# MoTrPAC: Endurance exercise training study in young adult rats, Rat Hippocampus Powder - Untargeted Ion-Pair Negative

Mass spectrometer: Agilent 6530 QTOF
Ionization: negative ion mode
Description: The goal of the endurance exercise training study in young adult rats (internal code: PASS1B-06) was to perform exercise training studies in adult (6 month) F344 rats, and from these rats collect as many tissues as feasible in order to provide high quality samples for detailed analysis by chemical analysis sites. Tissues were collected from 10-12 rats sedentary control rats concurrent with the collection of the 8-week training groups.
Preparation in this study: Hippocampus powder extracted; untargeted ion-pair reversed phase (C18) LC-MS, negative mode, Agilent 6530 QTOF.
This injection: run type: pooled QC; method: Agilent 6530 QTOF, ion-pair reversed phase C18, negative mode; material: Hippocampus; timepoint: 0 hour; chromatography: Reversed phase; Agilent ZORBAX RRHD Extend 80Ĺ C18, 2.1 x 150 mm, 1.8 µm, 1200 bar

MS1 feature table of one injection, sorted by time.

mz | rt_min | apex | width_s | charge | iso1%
630.875 | 0.15 | 8.0e2 | 8 | - | -
232.975 | 0.16 | 8.4e2 | 10 | - | -
712.891 | 0.16 | 7.7e2 | 12 | - | -
600.951 | 0.18 | 1.1e3 | 8 | - | -
716.933 | 0.20 | 8.1e2 | 12 | - | -
634.928 | 0.20 | 7.6e2 | 5 | - | -
734.900 | 0.21 | 1.1e3 | 6 | - | -
540.970 | 0.23 | 1.1e3 | 34 | - | -
614.916 | 0.23 | 9.6e2 | 10 | - | -
732.913 | 0.23 | 9.2e2 | 22 | - | -
476.962 | 0.26 | 1.0e3 | 9 | - | -
574.955 | 0.28 | 1.1e3 | 10 | - | -
334.977 | 0.30 | 7.9e2 | 15 | - | -
310.203 | 0.31 | 2.0e3 | 7 | - | -
155.072 | 0.31 | 1.1e3 | 5 | - | -
119.036 | 0.31 | 9.7e2 | 12 | - | -
714.945 | 0.31 | 7.6e2 | 16 | - | -
532.979 | 0.33 | 7.5e2 | 6 | - | -
59.015 | 0.35 | 2.2e3 | 9 | - | -
562.986 | 0.35 | 8.8e2 | 5 | - | -
728.865 | 0.36 | 7.6e2 | 8 | - | -
458.966 | 0.36 | 7.5e2 | 9 | - | -
858.918 | 0.36 | 7.3e2 | 9 | - | -
600.957 | 0.38 | 1.0e3 | 21 | - | -
698.936 | 0.38 | 9.5e2 | 28 | - | -
640.951 | 0.38 | 9.5e2 | 12 | - | -
578.936 | 0.38 | 7.9e2 | 12 | - | -
552.890 | 0.38 | 7.5e2 | 9 | - | -
734.916 | 0.41 | 9.0e2 | 16 | - | -
472.966 | 0.43 | 8.2e2 | 16 | - | -
874.890 | 0.43 | 7.9e2 | 15 | - | -
658.944 | 0.45 | 1.4e3 | 21 | - | -
610.909 | 0.45 | 1.1e3 | 21 | - | -
562.982 | 0.45 | 8.4e2 | 8 | - | -
608.904 | 0.45 | 7.6e2 | 10 | - | -
536.922 | 0.45 | 7.5e2 | 18 | - | -
682.956 | 0.46 | 7.6e2 | 10 | - | -
520.975 | 0.48 | 8.1e2 | 10 | - | -
554.881 | 0.48 | 7.6e2 | 11 | - | -
776.907 | 0.48 | 7.6e2 | 4 | - | -
714.895 | 0.50 | 7.7e2 | 9 | - | -
736.904 | 0.51 | 9.1e2 | 12 | - | -
632.882 | 0.51 | 8.9e2 | 7 | - | -
398.980 | 0.51 | 7.5e2 | 8 | - | -
690.916 | 0.53 | 9.2e2 | 46 | - | -
638.960 | 0.53 | 8.0e2 | 7 | - | -
716.924 | 0.53 | 7.7e2 | 13 | - | -
545.010 | 0.56 | 7.9e2 | 35 | - | -
512.934 | 0.56 | 7.2e2 | 7 | - | -
558.964 | 0.58 | 1.1e3 | 42 | - | -
510.935 | 0.58 | 9.7e2 | 19 | - | -
552.883 | 0.58 | 9.6e2 | 34 | - | -
704.976 | 0.58 | 8.1e2 | 17 | - | -
650.917 | 0.60 | 8.7e2 | 14 | - | -
604.974 | 0.60 | 7.7e2 | 9 | - | -
718.892 | 0.60 | 7.3e2 | 5 | - | -
656.949 | 0.61 | 1.1e3 | 10 | - | -
640.960 | 0.63 | 1.0e3 | 5 | - | -
616.919 | 0.66 | 1.4e3 | 19 | - | -
532.918 | 0.66 | 9.5e2 | 23 | - | -
440.969 | 0.66 | 9.1e2 | 33 | - | -
622.975 | 0.68 | 1.5e3 | 33 | - | -
562.988 | 0.68 | 7.9e2 | 15 | - | -
678.956 | 0.68 | 7.7e2 | 20 | - | -
546.985 | 0.70 | 8.6e2 | 20 | - | -
634.899 | 0.71 | 7.7e2 | 8 | - | -
632.888 | 0.73 | 7.9e2 | 5 | - | -
576.938 | 0.75 | 1.3e3 | 35 | - | -
534.921 | 0.75 | 1.1e3 | 25 | - | -
299.006 | 0.75 | 1.0e3 | 18 | - | -
522.971 | 0.75 | 1.0e3 | 33 | - | -
638.962 | 0.76 | 1.2e3 | 7 | - | -
592.939 | 0.76 | 1.1e3 | 39 | - | -
736.896 | 0.76 | 9.8e2 | 16 | - | -
698.926 | 0.76 | 9.1e2 | 7 | - | -
558.957 | 0.76 | 8.6e2 | 9 | - | -
476.965 | 0.76 | 8.3e2 | 8 | - | -
612.908 | 0.76 | 8.2e2 | 15 | - | -
610.906 | 0.78 | 1.0e3 | 13 | - | -
780.943 | 0.78 | 8.3e2 | 8 | - | -
494.938 | 0.78 | 7.5e2 | 28 | - | -
642.944 | 0.78 | 7.4e2 | 7 | - | -
534.917 | 0.81 | 1.1e3 | 11 | - | -
600.951 | 0.81 | 9.3e2 | 9 | - | -
700.926 | 0.81 | 8.0e2 | 36 | - | -
158.939 | 0.83 | 1.6e3 | 17 | - | -
1038.928 | 0.84 | 1.0e3 | 10 | - | -
550.887 | 0.88 | 1.0e3 | 13 | - | -
398.983 | 0.88 | 9.2e2 | 5 | - | -
616.936 | 0.89 | 1.4e3 | 16 | - | -
634.933 | 0.89 | 1.1e3 | 31 | - | -
698.940 | 0.91 | 1.0e3 | 4 | - | -
628.869 | 0.93 | 1.3e3 | 18 | - | -
640.950 | 0.93 | 9.4e2 | 18 | - | -
560.943 | 0.93 | 7.6e2 | 7 | - | -
494.935 | 0.96 | 7.8e2 | 6 | - | -
742.958 | 0.99 | 2.5e3 | 7 | - | -
1038.998 | 1.01 | 2.9e3 | 4 | - | -
726.977 | 1.01 | 2.9e3 | 8 | - | -
595.025 | 1.01 | 2.9e3 | 4 | - | -
1086.011 | 1.01 | 2.7e3 | 6 | - | -
1177.969 | 1.01 | 2.5e3 | 4 | - | -
971.985 | 1.01 | 2.3e3 | 4 | - | -
964.993 | 1.01 | 2.3e3 | 5 | - | -
953.967 | 1.01 | 2.2e3 | 4 | - | -
1051.946 | 1.01 | 2.1e3 | 6 | - | -
932.987 | 1.01 | 2.1e3 | 4 | - | -
1006.992 | 1.01 | 1.6e3 | 4 | - | -
1095.970 | 1.03 | 2.9e3 | 5 | - | -
389.026 | 1.03 | 2.0e3 | 4 | - | -
1195.989 | 1.03 | 1.2e3 | 8 | - | -
718.028 | 1.04 | 1.7e3 | 5 | - | -
1051.513 | 1.04 | 1.6e3 | 4 | - | -
571.082 | 1.08 | 2.1e3 | 5 | - | -
899.095 | 1.09 | 2.9e3 | 5 | - | -
833.064 | 1.09 | 2.8e3 | 5 | - | -
637.113 | 1.09 | 2.7e3 | 4 | - | -
801.118 | 1.09 | 2.7e3 | 5 | - | -
981.094 | 1.09 | 2.6e3 | 5 | - | -
719.114 | 1.09 | 2.6e3 | 4 | - | -
903.002 | 1.09 | 2.6e3 | 4 | - | -
1092.516 | 1.09 | 2.5e3 | 9 | - | -
1001.480 | 1.09 | 2.2e3 | 5 | 2 | 151
1079.071 | 1.09 | 2.2e3 | 4 | - | -
1050.468 | 1.09 | 2.2e3 | 6 | - | -
1009.467 | 1.09 | 1.7e3 | 8 | - | -
1056.887 | 1.09 | 1.7e3 | 4 | - | -
928.528 | 1.09 | 1.7e3 | 6 | - | -
967.962 | 1.09 | 1.6e3 | 6 | - | -
936.517 | 1.09 | 1.6e3 | 5 | - | -
473.108 | 1.09 | 1.5e3 | 4 | - | -
614.923 | 1.11 | 2.6e3 | 4 | - | -
915.067 | 1.11 | 2.5e3 | 5 | - | -
960.908 | 1.11 | 2.4e3 | 4 | - | -
1057.952 | 1.11 | 2.2e3 | 6 | - | -
751.061 | 1.11 | 2.1e3 | 9 | - | -
1010.520 | 1.11 | 2.0e3 | 9 | - | -
611.033 | 1.11 | 1.9e3 | 4 | - | -
555.110 | 1.11 | 1.9e3 | 4 | - | -
887.022 | 1.11 | 1.2e3 | 5 | - | -
763.091 | 1.13 | 2.5e3 | 5 | - | -
1110.010 | 1.13 | 2.1e3 | 5 | - | -
930.037 | 1.13 | 1.7e3 | 5 | 1 | 88
602.030 | 1.14 | 2.9e3 | 4 | - | -
969.027 | 1.14 | 2.7e3 | 5 | - | -
684.032 | 1.14 | 2.7e3 | 4 | - | -
766.033 | 1.14 | 2.4e3 | 5 | - | -
1051.530 | 1.14 | 2.3e3 | 4 | - | -
848.035 | 1.14 | 2.3e3 | 4 | 1 | 69
1111.014 | 1.16 | 2.8e3 | 4 | - | -
537.015 | 1.16 | 2.7e3 | 6 | - | -
1160.996 | 1.16 | 2.6e3 | 7 | - | -
743.064 | 1.16 | 2.6e3 | 7 | - | -
1047.008 | 1.16 | 2.5e3 | 5 | - | -
142.019 | 1.16 | 2.0e3 | 11 | - | -
825.070 | 1.18 | 3.0e3 | 6 | - | -
986.980 | 1.18 | 3.0e3 | 7 | - | -
661.064 | 1.18 | 2.9e3 | 6 | - | -
957.003 | 1.18 | 2.7e3 | 4 | - | -
545.012 | 1.18 | 2.6e3 | 8 | - | -
347.011 | 1.18 | 2.6e3 | 4 | - | -
740.964 | 1.18 | 2.5e3 | 7 | - | -
1013.988 | 1.18 | 2.2e3 | 5 | - | -
1103.985 | 1.18 | 2.2e3 | 6 | - | -
1063.981 | 1.18 | 2.0e3 | 11 | - | -
1146.987 | 1.18 | 1.8e3 | 7 | - | -
463.011 | 1.18 | 1.7e3 | 8 | - | -
542.216 | 1.23 | 2.7e3 | 3 | - | -
549.162 | 1.23 | 2.1e3 | 4 | - | -
388.150 | 1.23 | 1.5e3 | 4 | - | -
131.046 | 1.23 | 1.1e3 | 5 | - | -
345.142 | 1.23 | 9.1e2 | 6 | - | -
325.125 | 1.23 | 7.9e2 | 6 | - | -
778.137 | 1.24 | 2.9e3 | 4 | - | -
659.269 | 1.24 | 2.7e3 | 4 | - | -
910.222 | 1.24 | 2.5e3 | 4 | - | -
410.128 | 1.24 | 2.3e3 | 3 | - | -
471.152 | 1.24 | 2.2e3 | 5 | - | -
667.232 | 1.24 | 2.0e3 | 4 | - | -
1160.249 | 1.24 | 1.7e3 | 4 | - | -
806.264 | 1.24 | 1.6e3 | 4 | - | -
721.182 | 1.26 | 2.9e3 | 4 | - | -
846.197 | 1.26 | 2.6e3 | 5 | 1 | 38
839.123 | 1.26 | 2.5e3 | 5 | - | -
971.210 | 1.26 | 2.2e3 | 4 | - | -
714.108 | 1.26 | 2.1e3 | 5 | - | -
1096.225 | 1.26 | 2.1e3 | 4 | - | -
903.153 | 1.26 | 2.1e3 | 4 | 1 | 46
521.033 | 1.26 | 2.0e3 | 5 | - | -
964.136 | 1.26 | 1.9e3 | 4 | - | -
1028.169 | 1.26 | 1.7e3 | 4 | - | -
1035.235 | 1.26 | 1.7e3 | 5 | - | -
660.158 | 1.26 | 1.5e3 | 4 | - | -
771.062 | 1.26 | 1.4e3 | 4 | - | -
759.154 | 1.26 | 1.3e3 | 3 | - | -
896.078 | 1.26 | 1.2e3 | 6 | - | -
978.285 | 1.26 | 1.1e3 | 5 | - | -
646.049 | 1.26 | 1.1e3 | 4 | - | -
853.268 | 1.26 | 1.0e3 | 4 | - | -
919.118 | 1.26 | 8.1e2 | 4 | - | -
